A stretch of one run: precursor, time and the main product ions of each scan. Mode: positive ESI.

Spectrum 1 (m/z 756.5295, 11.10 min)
peak,m/z,intensidade
1,756.528,1.000
2,251.126,0.048
3,237.117,0.046
4,399.201,0.046
5,125.020,0.044

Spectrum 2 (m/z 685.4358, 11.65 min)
peak,m/z,intensidade
1,685.436,1.000
2,82.944,0.006

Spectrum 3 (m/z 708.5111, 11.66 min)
peak,m/z,intensidade
1,551.331,1.000
2,607.390,0.858
3,495.267,0.671
4,663.453,0.628
5,552.336,0.383
6,608.391,0.330
7,664.456,0.325
8,496.268,0.208
9,665.456,0.120
10,497.271,0.102

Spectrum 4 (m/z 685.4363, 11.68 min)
peak,m/z,intensidade
1,685.436,1.000

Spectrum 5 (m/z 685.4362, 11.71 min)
peak,m/z,intensidade
1,685.436,1.000

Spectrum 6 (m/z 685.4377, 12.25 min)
peak,m/z,intensidade
1,685.436,1.000
2,216.925,0.105
3,226.953,0.103
4,158.965,0.093
5,90.978,0.084
6,197.079,0.048
7,162.999,0.046
8,191.033,0.046

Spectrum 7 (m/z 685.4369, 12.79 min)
peak,m/z,intensidade
1,685.435,1.000
2,226.952,0.243
3,176.065,0.072
4,253.107,0.069
5,162.997,0.066
6,237.107,0.063
7,683.435,0.063
8,217.086,0.058
9,307.144,0.050

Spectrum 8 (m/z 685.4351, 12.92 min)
peak,m/z,intensidade
1,685.436,1.000
2,226.950,0.201
3,158.965,0.187
4,216.920,0.109
5,123.040,0.094
6,132.988,0.091
7,175.035,0.091
8,237.108,0.088
9,156.988,0.071
10,103.014,0.063

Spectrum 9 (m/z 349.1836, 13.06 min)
peak,m/z,intensidade
1,349.184,1.000
2,80.948,0.133
3,347.169,0.110
4,90.975,0.086
5,184.887,0.074
6,289.096,0.059
7,135.004,0.057

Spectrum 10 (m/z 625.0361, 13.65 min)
peak,m/z,intensidade
1,622.029,1.000
2,623.032,0.183
3,540.006,0.124
4,477.989,0.051
5,558.017,0.042
6,475.995,0.029
7,393.971,0.028
8,455.987,0.026

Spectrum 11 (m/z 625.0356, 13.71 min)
peak,m/z,intensidade
1,622.029,1.000
2,623.031,0.198
3,540.006,0.117
4,477.990,0.047
5,558.018,0.041
6,475.994,0.028
7,393.971,0.025
8,455.987,0.021

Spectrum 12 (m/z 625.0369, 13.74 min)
peak,m/z,intensidade
1,622.029,1.000
2,623.032,0.192
3,540.006,0.123
4,477.990,0.050
5,558.017,0.041
6,475.994,0.030
7,393.971,0.029
8,455.987,0.023
9,541.008,0.021

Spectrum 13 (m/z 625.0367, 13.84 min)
peak,m/z,intensidade
1,622.029,1.000
2,623.032,0.195
3,540.006,0.112
4,477.990,0.049
5,558.017,0.041
6,475.995,0.026
7,393.972,0.025
8,455.989,0.022

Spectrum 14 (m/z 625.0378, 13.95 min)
peak,m/z,intensidade
1,622.029,1.000
2,623.032,0.191
3,540.007,0.120
4,477.990,0.041
5,558.017,0.040
6,393.971,0.029
7,475.994,0.026
8,455.988,0.023

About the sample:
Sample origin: Homo sapiens
Acquired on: maXis
Clinical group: HIV+, Lifetime MDD
Material: blood plasma
Mdd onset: After HIV
Dataset: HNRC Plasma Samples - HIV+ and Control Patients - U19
